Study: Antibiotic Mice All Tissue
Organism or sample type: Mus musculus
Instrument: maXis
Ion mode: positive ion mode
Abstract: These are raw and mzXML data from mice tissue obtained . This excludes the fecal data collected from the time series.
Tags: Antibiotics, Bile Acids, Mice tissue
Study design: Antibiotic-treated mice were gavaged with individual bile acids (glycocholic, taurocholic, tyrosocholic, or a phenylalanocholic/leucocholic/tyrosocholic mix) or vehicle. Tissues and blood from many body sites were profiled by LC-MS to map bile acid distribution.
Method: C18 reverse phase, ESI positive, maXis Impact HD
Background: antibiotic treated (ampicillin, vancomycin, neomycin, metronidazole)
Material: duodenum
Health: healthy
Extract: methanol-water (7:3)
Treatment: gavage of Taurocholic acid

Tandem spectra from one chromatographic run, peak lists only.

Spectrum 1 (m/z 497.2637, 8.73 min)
{"data": [[86.1004,0.06],[98.9864,0.03],[104.0835,0.04],[104.1091,0.17],[125.0024,0.11],[125.0969,0.04],[141.0706,0.03],[156.9654,0.07],[163.1448,0.04],[184.0747,1.00],[465.2351,0.09],[466.2321,0.04],[497.2651,0.07]]}

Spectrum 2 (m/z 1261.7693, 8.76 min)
{"data": [[186.0763,0.07],[204.0875,0.19],[366.1418,1.00],[367.1460,0.20]]}

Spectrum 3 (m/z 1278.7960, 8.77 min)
{"data": [[169.0177,0.04],[184.0692,0.04],[186.0785,0.08],[204.0861,0.32],[205.0980,0.04],[366.1426,1.00],[367.1431,0.22],[368.1313,0.06],[368.1573,0.06],[590.3418,0.04],[668.3633,0.03]]}

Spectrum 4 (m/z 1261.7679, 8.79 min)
{"data": [[186.0782,0.06],[204.0881,0.18],[366.1410,1.00],[367.1442,0.13]]}

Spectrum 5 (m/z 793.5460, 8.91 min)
{"data": [[126.0234,0.17],[131.0872,0.07],[134.1037,0.07],[173.1160,0.07],[184.0738,1.00],[185.0729,0.12],[186.0771,0.09],[316.1550,0.07],[337.2484,0.08],[341.3040,0.05],[355.2595,0.10],[361.2867,0.06],[381.2827,0.06],[407.2646,0.06],[407.3063,0.05],[436.2908,0.06],[438.3018,0.27],[439.3128,0.12],[462.2693,0.10],[463.2813,0.06],[480.2778,0.35],[481.2870,0.07],[498.2319,0.05],[498.3028,0.05],[605.5473,0.06],[790.6489,0.05]]}

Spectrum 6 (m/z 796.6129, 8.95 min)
{"data": [[126.0223,0.11],[148.0051,0.14],[184.0742,0.33],[305.9810,0.06],[337.2510,0.05],[381.3004,0.14],[382.3049,0.04],[436.2899,0.04],[437.1989,0.11],[438.1985,0.04],[438.3034,1.00],[439.3085,0.29],[440.3070,0.07],[462.2691,0.09],[463.2735,0.05],[480.2833,0.19],[481.2841,0.10],[502.2583,0.05],[520.2750,0.05]]}

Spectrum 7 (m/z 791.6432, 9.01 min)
{"data": [[184.0735,1.00],[185.0793,0.19],[186.0778,0.07],[407.3171,0.43],[408.3235,0.17],[409.3208,0.03],[462.2614,0.05],[605.5519,0.05],[788.6049,0.05]]}

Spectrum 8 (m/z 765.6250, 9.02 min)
{"data": [[104.1038,0.06],[161.1332,0.06],[184.0731,1.00],[185.0756,0.09],[186.0704,0.07],[306.2839,0.06],[330.8748,0.07],[337.2897,0.06],[379.2835,0.11],[380.2741,0.05],[381.2955,0.29],[382.3088,0.09],[393.3007,0.07],[406.3423,0.07],[407.3174,0.90],[408.3113,0.26]]}

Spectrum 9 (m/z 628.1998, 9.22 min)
{"data": [[149.0284,0.07],[150.0519,0.06],[167.0497,0.18],[205.1962,0.07],[207.0341,0.08],[223.0641,0.68],[224.0635,0.10],[225.0420,0.23],[227.0396,0.08],[267.0003,0.21],[281.0526,0.15],[285.0115,0.59],[297.0820,0.11],[299.0628,0.49],[300.0696,0.15],[301.0677,0.07],[355.0712,1.00],[356.0748,0.55],[357.0689,0.24],[359.0276,0.21],[360.0316,0.11],[371.0571,0.08],[371.1033,0.11],[373.0813,0.08],[374.0528,0.07],[374.0968,0.07],[429.0970,0.08],[585.4163,0.08]]}

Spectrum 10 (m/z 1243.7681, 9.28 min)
{"data": [[144.0708,0.04],[186.0789,0.05],[204.0873,0.18],[205.0880,0.03],[366.1413,1.00],[367.1507,0.16],[368.1426,0.04],[528.1921,0.04]]}

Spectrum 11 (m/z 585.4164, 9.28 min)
{"data": [[133.1070,0.03],[175.1522,0.03],[211.0895,0.04],[271.1093,0.05],[286.1339,0.26],[287.1367,0.06],[299.0993,0.04],[299.1396,1.00],[300.1411,0.17],[397.3623,0.03]]}

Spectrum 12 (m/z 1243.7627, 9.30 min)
{"data": [[186.0751,0.07],[204.0867,0.13],[205.0885,0.07],[366.1402,1.00],[367.1450,0.13],[536.5084,0.04]]}

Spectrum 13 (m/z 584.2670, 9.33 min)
{"data": [[227.1199,0.08],[269.1082,0.04],[271.1106,0.06],[286.1320,0.40],[287.1346,0.06],[299.1400,1.00],[300.1414,0.17]]}

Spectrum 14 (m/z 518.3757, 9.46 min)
{"data": [[133.0884,0.05],[216.9074,0.06],[249.0724,0.05],[305.1366,0.26],[361.1974,1.00],[362.1677,0.06],[362.2041,0.17],[417.2660,0.27],[418.2627,0.13],[473.3322,0.11]]}

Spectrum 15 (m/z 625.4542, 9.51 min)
{"data": [[125.9910,0.04],[140.0677,0.04],[165.0869,0.15],[166.0892,0.04],[184.0650,0.04],[189.9759,0.05],[204.9789,0.04],[288.9464,0.04],[312.0045,0.04],[328.9508,0.04],[329.9397,0.04],[331.9320,0.04],[331.9604,0.05],[351.9659,0.08],[353.9603,0.04],[393.9812,0.07],[413.9838,0.04],[414.9727,0.04],[456.0035,0.05],[476.0022,0.05],[477.9849,0.10],[540.0035,0.22],[541.0175,0.06],[558.0201,0.08],[622.0348,1.00],[622.9385,0.04],[623.0356,0.40],[625.4571,0.04]]}

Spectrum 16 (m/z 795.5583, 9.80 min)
{"data": [[126.0228,0.33],[159.1067,0.04],[161.1209,0.05],[175.1318,0.04],[184.0724,0.19],[199.1460,0.04],[227.1281,0.05],[241.1883,0.04],[243.1853,0.04],[248.0964,0.05],[300.2777,0.04],[301.1344,0.05],[305.9736,0.05],[337.2576,0.16],[338.2552,0.16],[355.2670,0.07],[356.2585,0.04],[452.2623,0.04],[462.2673,1.00],[463.2727,0.21],[464.2737,0.05],[478.2589,0.07],[480.2753,0.45],[481.2809,0.16],[498.2855,0.09],[612.2729,0.04],[742.4792,0.04]]}

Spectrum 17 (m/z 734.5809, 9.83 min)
{"data": [[84.0815,0.06],[91.0410,0.05],[149.1369,0.08],[184.0749,1.00],[185.0755,0.12],[191.9033,0.05],[264.2710,0.19],[265.2433,0.05],[265.2637,0.07],[272.2614,0.13],[282.2411,0.06],[282.2796,0.72],[283.2863,0.07],[300.2868,0.35],[314.2736,0.09],[318.3026,0.11],[344.2747,0.11],[506.4847,0.10],[518.4937,0.07],[536.5112,0.25],[537.5102,0.09],[554.5175,0.90],[555.5187,0.18],[556.5187,0.09],[572.4808,0.09],[572.5325,0.30],[573.5098,0.14],[574.5323,0.05]]}

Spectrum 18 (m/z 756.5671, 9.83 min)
{"data": [[146.9871,0.08],[184.0741,0.96],[210.9138,0.05],[315.1843,0.06],[756.5660,1.00]]}

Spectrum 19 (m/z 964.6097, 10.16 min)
{"data": [[97.0966,0.06],[124.1200,0.06],[125.1315,0.06],[145.0487,0.05],[151.1514,0.08],[163.0589,0.06],[173.1173,0.06],[262.1989,0.06],[337.2723,0.29],[338.2818,0.18],[339.2748,0.09],[354.2682,0.06],[480.2727,0.13],[515.1430,0.05],[561.1508,0.07],[601.5149,0.13],[617.5021,0.09],[618.5241,0.07],[619.5146,0.07],[800.5026,0.05],[964.6119,1.00]]}

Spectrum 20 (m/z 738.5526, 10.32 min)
{"data": [[115.0785,0.05],[117.0897,0.07],[137.1058,0.04],[142.9347,0.04],[157.1235,0.05],[175.1436,0.04],[184.0713,0.14],[185.0746,0.06],[215.1445,0.05],[230.0191,0.04],[254.1403,0.04],[291.2136,0.06],[299.0588,0.04],[328.8398,0.04],[378.2781,0.04],[400.9962,0.04],[738.5428,1.00]]}

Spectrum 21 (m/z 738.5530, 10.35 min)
{"data": [[100.0854,0.02],[117.0968,0.03],[125.1332,0.02],[175.1307,0.04],[184.0738,0.08],[252.1895,0.02],[310.2156,0.02],[381.1767,0.02],[423.2827,0.02],[734.5850,0.02],[738.5572,1.00]]}

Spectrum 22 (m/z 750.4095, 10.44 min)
{"data": [[164.9208,0.07],[237.1479,0.05],[419.0842,0.05],[709.3860,1.00],[710.3918,0.54],[711.3794,0.42],[712.3881,0.16]]}

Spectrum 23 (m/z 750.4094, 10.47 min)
{"data": [[87.0478,0.04],[184.0781,0.05],[370.3455,0.06],[576.4451,0.03],[577.5129,0.03],[709.2751,0.05],[709.3822,1.00],[710.3870,0.55],[711.3797,0.53],[712.3846,0.22],[713.3821,0.03],[748.5705,0.05]]}

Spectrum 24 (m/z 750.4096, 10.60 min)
{"data": [[709.3837,1.00],[710.3867,0.43],[711.3861,0.46],[712.3876,0.16]]}

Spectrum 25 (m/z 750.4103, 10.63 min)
{"data": [[709.3852,1.00],[710.3854,0.39],[711.3840,0.49],[712.3912,0.11],[713.3967,0.03]]}

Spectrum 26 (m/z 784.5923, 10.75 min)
{"data": [[86.0961,0.05],[142.9421,0.05],[146.9819,0.12],[164.9233,0.05],[184.0751,1.00],[216.0726,0.05],[222.8743,0.09],[259.2431,0.05],[317.1147,0.05],[340.1528,0.05],[432.2696,0.05],[524.3279,0.05],[560.5406,0.05],[784.5896,0.38]]}

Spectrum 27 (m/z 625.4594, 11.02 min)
{"data": [[115.0737,0.07],[142.9429,0.07],[164.9241,0.09],[196.8686,0.10],[197.1182,0.06],[208.8852,0.05],[215.1717,0.05],[222.8793,0.45],[233.1700,0.06],[251.0899,0.06],[298.7953,0.07],[389.2556,0.10],[400.7266,0.06],[505.3026,0.06],[558.4859,0.13],[563.3876,0.07],[621.4476,0.06],[622.0338,1.00],[623.0360,0.35]]}

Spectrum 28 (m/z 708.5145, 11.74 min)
{"data": [[439.2004,0.06],[440.2161,0.04],[495.2646,0.55],[496.2678,0.24],[498.2612,0.03],[551.1792,0.03],[551.2104,0.04],[551.3266,1.00],[552.3320,0.33],[553.3309,0.05],[607.2859,0.05],[607.3926,0.95],[608.3929,0.35],[609.4161,0.08],[639.5010,0.07],[663.3488,0.06],[663.4536,0.74],[664.3969,0.05],[664.4576,0.25],[665.4436,0.07],[665.4766,0.09],[708.5185,0.05]]}

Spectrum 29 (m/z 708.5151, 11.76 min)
{"data": [[439.2088,0.05],[495.2668,0.72],[496.2704,0.18],[497.2725,0.03],[551.3304,1.00],[552.3326,0.31],[553.3338,0.08],[607.3941,0.81],[608.3987,0.37],[609.3981,0.10],[639.4962,0.05],[663.4583,0.62],[664.4608,0.35],[665.4711,0.05]]}

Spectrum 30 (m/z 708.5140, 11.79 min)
{"data": [[439.2011,0.06],[495.2690,0.64],[496.2708,0.18],[551.3292,1.00],[552.3350,0.34],[553.3447,0.07],[607.3947,0.94],[608.3945,0.43],[609.3995,0.09],[639.5006,0.05],[663.4569,0.77],[664.4547,0.35],[665.4608,0.08]]}

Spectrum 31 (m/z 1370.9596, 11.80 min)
{"data": [[663.4606,0.25],[664.4545,0.17],[707.3256,0.03],[708.4420,0.08],[708.5138,1.00],[709.3397,0.04],[709.4474,0.09],[709.5168,0.53],[710.5120,0.10]]}

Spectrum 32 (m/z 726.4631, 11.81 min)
{"data": [[685.4381,1.00],[686.4435,0.44],[687.4457,0.12]]}

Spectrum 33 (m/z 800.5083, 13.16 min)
{"data": [[126.0206,0.04],[148.0029,1.00],[149.9964,0.06],[191.1500,0.04],[208.8936,0.05],[214.7883,0.04],[216.9303,0.04],[222.8842,0.05],[280.0678,0.04],[335.2656,0.06],[413.2791,0.04],[438.2625,0.04],[484.2494,0.11],[502.2602,0.33],[503.2762,0.12],[504.2656,0.05],[518.2585,0.05],[520.2586,0.24],[521.2617,0.13],[522.2778,0.05],[538.2805,0.15],[539.2834,0.04],[539.3219,0.05],[675.5038,0.05],[686.4240,0.04],[741.5631,0.04],[764.5096,0.04],[782.4512,0.04]]}

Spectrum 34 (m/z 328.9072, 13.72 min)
{"data": [[141.8649,0.06],[143.8538,0.10],[162.9840,0.05],[170.8629,0.05],[172.8611,0.39],[189.8728,0.05],[190.8703,0.21],[194.8680,0.08],[196.8985,0.08],[197.8943,0.12],[203.8660,0.08],[208.8825,0.29],[214.8801,0.09],[215.9010,0.35],[216.8244,0.05],[217.9063,0.06],[218.8618,0.09],[222.8562,0.09],[224.9003,0.17],[225.8913,0.07],[226.8913,1.00],[227.8866,0.15],[232.8542,0.07],[236.8756,0.08],[244.8517,0.07],[249.9019,0.07],[254.8853,0.05],[301.8107,0.06]]}
